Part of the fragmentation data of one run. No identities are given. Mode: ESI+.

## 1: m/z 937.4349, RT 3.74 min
450.2007 100
451.2037 25
452.2003 32
453.1992 5
510.2226 11
511.2252 5
512.2186 4

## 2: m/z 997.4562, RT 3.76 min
260.0877 10
295.0547 8
336.0591 13
338.0581 5
350.0765 4
460.1845 8
461.1856 4
462.1915 4
492.2142 17
493.2150 3
494.2076 9
510.2234 100
511.2250 25
512.2209 27
513.2217 7

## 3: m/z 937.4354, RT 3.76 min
450.2023 100
451.2045 20
452.1995 31
453.2021 5
464.2145 5
492.2127 5
494.2095 3
510.2214 10
512.2161 6

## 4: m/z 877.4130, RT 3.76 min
450.2017 100
451.2043 28
452.1997 37
453.2012 11

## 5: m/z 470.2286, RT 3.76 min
107.0543 10
111.0441 7
119.0494 10
127.0449 7
137.0614 11
143.1416 14
155.0291 16
164.0686 17
165.0562 6
182.0353 12
183.0199 18
185.0202 8
200.0441 21
202.0435 10
218.0554 15
221.1527 10
223.1683 10
230.0796 8
248.0923 9
284.0670 44
285.0710 12
286.0662 17
312.0979 100
313.0990 16
314.0941 19
315.0902 7
318.2212 7
332.0882 7
354.1780 7
421.2086 7
422.2061 8
438.2045 20
440.2076 11
454.2323 28
467.1578 10
470.2304 17

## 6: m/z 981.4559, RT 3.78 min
260.0903 5
312.0957 4
336.0622 4
456.2137 5
457.2203 4
458.2106 6
459.2140 4
492.2126 48
493.2137 15
494.2265 100
495.2280 27
496.2263 31
497.2274 8
498.2397 6
510.2236 42
511.2252 10
512.2208 11
513.2203 5

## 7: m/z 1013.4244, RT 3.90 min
179.1496 7
182.0115 6
253.9842 6
254.0228 8
278.1391 7
293.1441 7
304.0739 6
311.0289 8
311.1542 7
324.0584 8
329.1668 7
342.0497 8
352.0349 19
366.0665 12
417.1611 10
436.1513 9
440.1471 9
440.2451 7
485.1031 6
506.2049 7
508.1746 16
510.2256 28
511.5730 8
512.2162 9
519.2002 7
524.2012 15
524.2874 8
526.1976 100
527.1974 32
528.1945 64
529.1973 19
530.1920 8
532.2083 19
540.2466 9
542.1741 11
772.2959 6

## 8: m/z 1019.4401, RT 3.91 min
180.1471 10
183.0467 10
205.1557 13
282.0249 12
293.1355 12
308.0189 15
310.0623 12
315.0201 10
326.0470 13
333.9921 12
436.1590 13
438.2021 17
440.2464 16
452.1851 14
457.2229 22
462.1988 11
470.2345 22
474.2482 23
476.2058 10
498.1907 15
510.2172 31
511.1756 13
512.2204 10
513.2400 12
514.1890 15
526.1910 30
527.1969 34
528.1921 43
529.1963 41
530.1994 20
532.2043 100
533.2089 58
534.2036 47
536.2711 10
550.1824 11
1019.4442 13

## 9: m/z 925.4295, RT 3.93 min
218.0555 6
230.0774 5
230.9632 4
239.9725 3
251.0294 4
260.0901 10
287.1766 4
295.0595 4
336.0631 9
338.0576 4
350.0800 3
434.2554 3
437.1940 100
437.2968 3
438.1959 20
439.2004 6
440.2144 13
455.2072 3
456.2076 4
460.1786 8
461.1851 4
462.1924 6
478.2035 3
492.2113 9
493.2123 4
510.2223 77
510.3390 4
511.2235 25
512.2190 24
513.2231 11
694.2990 3
922.0059 9
923.0128 4

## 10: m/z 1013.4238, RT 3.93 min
191.0049 6
272.0007 6
276.0646 11
293.1387 8
296.1568 5
311.0288 7
311.1563 10
320.0808 6
324.0599 8
325.0555 6
342.0639 7
352.0329 11
354.0350 6
418.1990 6
426.1694 7
430.1860 8
434.1714 6
436.1767 6
448.1929 6
454.1469 6
480.1697 6
496.1758 11
498.2000 8
508.2153 9
510.1804 11
510.2234 9
512.1964 8
512.2260 6
520.8557 6
524.1999 7
525.2029 6
526.1938 100
527.1977 34
528.1906 27
529.2075 6
532.2012 16

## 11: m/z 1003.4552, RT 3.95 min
260.0892 5
295.0574 7
297.0540 6
336.0611 9
337.0653 3
338.0566 10
339.0607 4
460.1823 4
462.1856 6
492.2121 5
493.2162 3
494.2095 7
510.2224 68
511.2267 37
512.2214 100
513.2231 32
514.2273 6

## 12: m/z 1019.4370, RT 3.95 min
136.0725 11
155.0199 10
160.9916 9
201.9740 12
215.0318 10
215.0901 10
230.0758 11
235.9811 11
247.0601 10
253.1792 9
284.0679 16
299.1674 14
302.0396 10
324.0671 10
343.0549 13
345.0189 9
352.0330 12
354.0391 17
426.1768 11
436.1934 12
438.2007 20
456.2320 12
472.2282 11
490.3551 9
498.1994 16
510.2256 20
526.1935 23
527.2000 21
528.1947 39
529.1954 20
530.1880 10
530.2252 11
532.2018 100
533.2166 36
534.2023 26
548.2046 12

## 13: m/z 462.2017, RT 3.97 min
109.0675 1
120.0570 2
130.0236 1
133.0252 1
134.0625 1
137.0585 3
137.0774 2
139.0700 1
142.0717 1
158.0231 2
158.0631 2
165.0563 2
165.0782 3
180.1515 4
185.0149 2
186.0190 1
220.0517 5
221.0573 3
222.1632 6
223.1656 4
224.1666 2
229.1068 1
286.0682 2
288.1862 1
312.8647 1
340.1416 1
342.0310 1
352.1128 2
354.3647 1
413.1540 1
427.2422 1
440.2112 1
442.2054 2
442.2411 2
459.2404 2
462.2024 100

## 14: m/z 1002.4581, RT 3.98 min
232.0552 3
246.0704 4
260.0918 7
261.0878 3
295.0560 3
296.0512 4
336.0611 15
337.0650 6
338.0573 9
352.0677 4
460.1830 8
462.1873 5
464.2057 4
478.1924 4
492.2103 11
493.2138 6
494.2151 9
495.2095 4
510.2229 100
511.2258 63
512.2212 78
513.2245 26
514.2263 9

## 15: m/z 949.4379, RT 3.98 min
336.0591 4
462.2012 100
462.2691 4
463.2045 22
464.2001 34
465.2023 11
466.2026 3
478.2343 20
480.2286 6
481.2265 4
492.2099 4
493.2279 3
494.2162 5
510.2202 9
512.2271 4

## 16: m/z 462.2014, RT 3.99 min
118.0632 1
119.0753 1
137.0579 1
141.0775 1
146.0563 1
160.9715 1
162.1402 1
167.0068 2
174.0290 1
202.0422 1
203.0589 1
204.1551 1
214.0832 1
220.0554 1
221.0612 1
222.1568 1
262.1877 1
288.1016 1
349.6668 1
351.8214 1
357.7070 1
366.0441 1
371.1537 1
375.1940 1
377.1203 1
409.2142 1
425.2156 1
427.2237 1
428.2438 1
430.2664 1
435.0771 1
435.6627 1
443.3360 1
448.2191 1
459.2619 1
462.2029 100

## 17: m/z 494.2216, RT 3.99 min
95.0160 7
107.0832 8
120.0787 8
137.0587 14
140.0764 8
161.0397 8
164.0749 9
183.0896 8
191.0793 8
205.0434 8
221.0620 8
244.8782 7
246.0757 8
255.0353 8
276.9020 7
288.0813 7
314.0955 37
315.0988 27
316.1023 13
342.1192 8
355.1180 9
374.1192 9
395.1848 8
412.2457 7
429.6927 8
458.2383 11
459.2163 11
467.2053 8
469.2079 8
474.2124 9
477.1976 10
478.2419 7
483.2105 8
483.7313 8
492.2121 89
494.2238 100

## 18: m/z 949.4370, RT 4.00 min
336.0598 4
462.2017 100
463.2050 31
464.1994 42
465.1985 13
466.1991 5
478.2317 12
479.2370 4
480.2271 5
492.2089 4
494.2245 4
510.2197 6

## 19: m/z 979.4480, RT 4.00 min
154.0007 7
165.0481 12
183.0204 16
185.0175 7
202.0419 8
217.0680 11
222.1620 11
231.0842 10
312.0999 14
313.0960 9
314.1042 15
328.0927 8
336.0599 34
338.0534 9
339.0511 9
422.1940 8
454.2357 9
456.2217 15
460.1872 12
462.2016 24
470.2342 7
476.2660 8
478.2365 18
488.2390 33
489.2419 22
490.2360 18
492.2111 73
493.2132 20
494.2233 59
495.2194 17
496.2366 22
510.2227 100
511.2224 12
512.2224 54
737.3588 8
742.8655 7

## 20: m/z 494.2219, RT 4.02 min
111.0426 8
111.1140 8
135.1152 6
136.0469 7
139.0722 6
147.0440 6
165.0539 6
185.0173 10
203.0383 6
203.0927 6
221.0571 6
246.0630 7
257.0990 6
276.0049 6
294.9318 6
295.0241 7
314.0522 7
314.0931 13
315.0975 24
381.6519 8
424.2349 6
425.2091 7
426.2043 6
436.1776 6
453.1920 7
457.2371 7
458.2161 6
460.2145 8
470.1953 9
474.1888 6
476.1757 12
476.2109 6
482.2131 7
483.7221 6
492.2100 100
494.2198 89

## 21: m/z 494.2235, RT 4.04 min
109.1026 8
110.0536 8
123.0409 14
138.0622 6
143.0099 8
143.1414 11
144.1212 7
147.0824 7
148.0495 7
155.0231 6
156.0821 7
157.0234 7
183.0148 13
185.0164 9
203.0470 10
230.0833 8
269.0945 7
276.1269 7
314.0934 22
315.0988 29
316.1008 16
317.1151 7
329.1309 9
340.1297 7
363.7658 7
373.6903 7
384.2258 7
452.1844 9
457.2284 10
458.2335 11
459.2238 8
466.7182 9
476.1801 8
483.2133 12
492.2092 79
494.2233 100

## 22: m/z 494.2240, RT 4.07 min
121.0618 12
125.0469 14
147.0415 11
166.0636 12
180.0691 12
185.0170 18
203.0327 13
219.0600 12
221.1565 11
246.0718 16
262.1332 12
273.0923 11
292.1587 13
304.9964 11
314.0989 30
315.1040 28
316.1000 17
332.6748 13
345.1584 11
359.6924 11
365.6661 12
369.2295 14
398.1367 12
400.1328 11
421.1444 11
434.2043 11
452.2110 14
457.2293 16
466.7010 11
468.7237 11
478.2321 16
482.7235 11
485.2061 12
491.7164 12
492.2097 75
494.2206 100

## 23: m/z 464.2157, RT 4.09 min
109.0984 5
123.1137 5
131.0852 4
148.0083 5
164.0717 5
218.0127 5
226.0213 5
227.1341 5
231.9255 6
267.0252 4
310.8642 7
312.1007 5
336.3849 4
341.2207 5
349.1786 4
362.1163 6
363.9176 5
366.8357 5
389.1847 5
429.2297 4
448.2328 4
461.2091 4
462.2001 24
464.2136 100

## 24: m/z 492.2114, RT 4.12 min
106.0741 11
124.0475 9
125.0248 8
144.1428 9
146.0613 15
147.0454 8
149.1295 8
157.0160 11
164.0663 18
175.0384 10
179.1372 9
183.0196 11
195.1781 8
201.0526 9
202.0386 14
219.0633 14
220.0546 13
228.0591 10
246.0735 12
273.1683 9
274.1165 10
278.2070 26
279.2192 8
288.9277 9
292.1183 10
312.0998 13
313.1002 21
314.0943 68
315.1000 19
365.0274 9
424.1484 12
424.2030 16
456.2319 12
457.2455 11
458.2245 16
492.2128 100

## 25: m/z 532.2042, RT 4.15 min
103.0541 6
105.0743 6
163.0768 6
176.0250 6
199.0332 7
200.0411 6
239.9172 7
242.0336 7
244.8876 6
268.0510 6
274.1434 6
277.1803 6
278.2089 100
279.2112 41
288.9299 6
291.0516 7
315.1363 6
356.0864 7
362.8183 8
368.4013 6
370.1454 7
374.1616 7
377.1706 7
380.8245 6
389.3664 6
414.3158 6
415.1913 6
428.4312 9
437.1929 7
456.1718 6
456.2313 6
474.8207 7
480.2119 10
526.1433 6
530.2020 9
532.1975 21

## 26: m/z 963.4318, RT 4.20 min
183.1137 6
223.1655 7
231.0901 8
275.1921 7
312.0906 6
334.1587 6
400.2333 7
424.1980 7
452.2138 6
465.2323 7
473.2429 7
478.2374 16
480.2090 9
492.2097 100
493.0807 4
493.2143 43
494.2127 17
495.2108 29
495.7731 6
496.2271 6
504.1665 9
506.2373 8
510.2109 5
722.7308 7
726.9265 7
754.3499 10
800.8720 6
830.0681 8
849.6039 7
856.9003 6
861.4216 6
880.8601 9
881.3977 6

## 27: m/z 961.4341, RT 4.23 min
162.0614 8
202.0473 9
217.0852 7
249.0126 8
299.1233 8
364.0471 8
386.1832 7
440.2271 8
461.1711 7
464.2837 7
470.2252 8
472.2285 6
476.1132 7
478.2338 12
492.2106 100
493.2079 39
494.2120 54
495.2124 11
496.2174 11
497.2496 9
508.1828 8
509.1973 7
584.8344 9
586.5298 11
621.6302 7
660.7094 7
732.2214 7
791.1230 7
821.0660 10
871.6801 9
940.6531 7

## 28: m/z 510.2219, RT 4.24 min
131.0878 2
214.0841 2
215.0510 2
218.0554 3
223.1744 1
230.0788 4
231.0872 2
232.0583 2
240.0392 2
245.1117 2
260.0905 3
261.0684 2
295.0566 5
296.0562 2
297.0542 2
306.0513 1
312.0610 1
327.0468 4
336.0613 15
337.0632 3
338.0561 5
350.0792 3
390.9111 2
394.1209 1
424.2074 2
438.2067 1
460.1813 5
462.1924 3
476.1988 2
477.1925 4
478.1953 4
492.2118 15
493.2084 2
494.2147 3
508.1891 10
510.2233 100

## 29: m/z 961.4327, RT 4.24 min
179.1333 6
183.0222 5
193.0459 5
231.0901 6
242.0303 4
273.1785 5
275.1559 5
295.0617 4
355.1703 5
363.2314 5
394.1841 5
438.1669 5
459.1349 6
465.2299 6
470.2817 5
471.2361 4
474.2610 6
475.2151 5
478.2152 7
491.7883 4
492.2112 100
493.2199 41
494.2126 50
495.2093 7
496.2094 5
507.7347 4
508.1736 3
585.1960 5
626.2444 4
704.2144 5
748.9315 5
779.6447 5
848.6993 5
944.1306 7

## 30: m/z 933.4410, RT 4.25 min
208.1529 6
209.1362 6
218.0513 5
220.0574 4
230.0716 5
262.1178 5
373.1841 5
382.3600 5
408.9488 5
447.2838 6
459.2075 5
462.2082 5
464.2164 100
465.2203 38
466.2135 37
467.2147 14
468.1321 3
472.1309 4
478.2361 15
479.2303 9
480.2258 4
488.2328 5
492.2092 31
493.2092 4
493.2857 5
494.2106 13
495.2061 6
496.2622 9
506.2155 5
527.9112 4
662.1036 4
718.5741 5
776.1973 5
890.0046 5
930.2323 6

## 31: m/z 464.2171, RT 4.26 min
312.1012 1
429.2181 1
438.1830 1
462.2010 3
464.2187 100

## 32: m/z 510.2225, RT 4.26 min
92.0618 4
163.0538 4
163.1529 4
165.0601 4
214.0859 5
217.0766 4
246.0443 4
251.0291 5
260.0876 4
269.1700 5
295.0552 10
296.0572 5
308.0566 5
322.0493 4
327.0551 7
331.0588 4
336.0584 14
337.0622 4
338.0511 6
352.0923 4
405.1300 4
422.2163 4
458.1787 5
460.1828 10
462.1937 4
469.5655 4
477.2138 4
478.1865 4
479.1992 5
480.1932 6
492.2095 21
493.2190 4
494.2068 8
495.2228 6
508.1867 13
510.2204 100

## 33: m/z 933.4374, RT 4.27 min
251.0901 4
462.2010 8
464.2177 100
465.2184 39
466.2158 24
466.3105 3
467.2190 5
478.2329 10
480.2393 7
491.3117 3
492.2118 33
493.2155 7
494.2160 15
495.2306 8
497.2278 3
840.3240 4

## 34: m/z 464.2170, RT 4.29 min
111.0907 1
167.0630 1
177.1062 1
181.0534 1
195.1140 1
234.0644 1
239.0910 1
244.9711 1
276.0541 1
296.0706 1
300.0463 1
329.1922 1
350.1537 1
350.9623 1
359.2474 1
363.0866 1
371.2596 1
373.8796 1
376.8914 1
382.2075 1
390.6546 1
392.1628 1
413.8328 1
424.1440 1
428.2406 1
438.2119 1
449.0232 1
451.7053 1
452.8948 1
456.2259 1
461.9339 1
462.2048 2
462.7150 1
464.2165 100

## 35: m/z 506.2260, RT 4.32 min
187.0695 36
200.0519 35
214.0868 39
216.0746 33
218.0539 41
222.0546 48
224.0283 37
226.9483 44
236.0051 47
247.0847 34
248.9120 34
260.0849 42
290.1041 42
295.0498 39
302.0978 39
304.8925 47
318.1035 56
322.0596 42
324.0576 33
327.0529 71
336.0595 35
358.0419 36
370.9146 44
378.0555 39
398.4828 37
426.2250 33
430.1912 33
436.8757 46
444.7024 39
453.1449 39
460.1813 89
479.1909 37
484.2426 39
492.2172 96
504.2151 43
506.2206 100

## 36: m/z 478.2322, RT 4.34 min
110.0632 1
152.0726 1
197.0121 1
288.1282 1
293.0819 1
313.1990 1
316.1577 1
330.3998 1
330.8594 1
334.8647 1
336.8271 1
359.3949 1
359.9989 1
368.2136 1
377.1159 1
386.0424 1
392.1896 1
400.8306 1
402.0389 1
405.9875 1
414.6717 1
417.8513 1
423.0384 1
426.2200 1
431.2200 1
431.3812 1
431.8030 1
432.1546 1
437.1479 1
442.0414 1
448.7917 1
453.1791 1
462.2275 1
462.7283 1
476.2175 20
478.2332 100

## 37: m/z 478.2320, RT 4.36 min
119.0838 1
127.8694 1
128.0855 1
136.9373 1
146.9956 1
176.0220 1
179.0692 1
180.0560 1
185.0524 1
191.0046 1
194.0868 1
277.1002 1
279.2646 1
292.8978 1
304.0625 1
320.2334 1
374.0492 1
400.2010 1
402.8812 1
403.2448 1
408.3045 1
410.8503 1
414.1651 1
418.3965 1
419.0930 1
425.1081 1
429.1909 1
430.8107 1
433.2018 1
446.2147 1
447.3127 1
449.2343 1
458.2094 1
476.2155 14
476.4953 1
478.2318 100

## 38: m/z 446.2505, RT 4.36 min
140.0667 8
147.0487 9
147.0801 8
148.0714 6
171.0040 8
172.0332 7
190.0487 13
240.0184 8
261.0552 7
275.1192 7
278.2029 8
279.2114 7
289.9045 8
316.9756 7
328.2304 9
334.8645 6
342.2364 7
348.0936 9
360.3727 10
370.8802 8
384.8466 8
388.8866 6
394.7529 9
404.0246 10
409.1214 10
427.2036 8
428.1297 7
428.2450 7
446.2498 100

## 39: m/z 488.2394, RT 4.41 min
119.0485 19
137.0577 19
138.0319 11
143.1418 15
146.0574 13
148.0448 10
161.1354 11
164.0712 21
179.1411 15
182.0385 10
183.0195 25
185.0172 12
200.0473 17
218.0557 33
220.0538 15
250.0438 12
284.0606 13
312.0993 100
313.1013 28
314.0939 40
314.9591 10
315.0929 12
328.0905 27
364.1572 11
422.2069 20
424.1997 11
433.5334 11
439.2028 11
448.5386 10
454.2345 29
455.2413 16
456.2183 24
458.1830 12
459.1971 12
460.1782 13
488.2384 17

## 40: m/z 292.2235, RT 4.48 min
113.0185 5
153.0976 5
161.1414 7
165.1135 9
177.1276 6
184.0383 4
194.9082 5
199.1042 5
207.0999 4
222.0959 5
224.1503 4
226.1662 4
234.9512 4
238.0979 5
240.1076 5
243.1427 6
247.9644 5
248.1337 4
254.0947 5
272.0310 5
274.2173 4
277.2241 9
290.1751 5
292.2241 100

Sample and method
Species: Cyanobacteria
Instrument: maXis
Preparation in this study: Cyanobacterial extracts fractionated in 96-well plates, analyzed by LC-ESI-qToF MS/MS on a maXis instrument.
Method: LC-ESI-qToF MS/MS, maXis
Study: Cyanobacteria
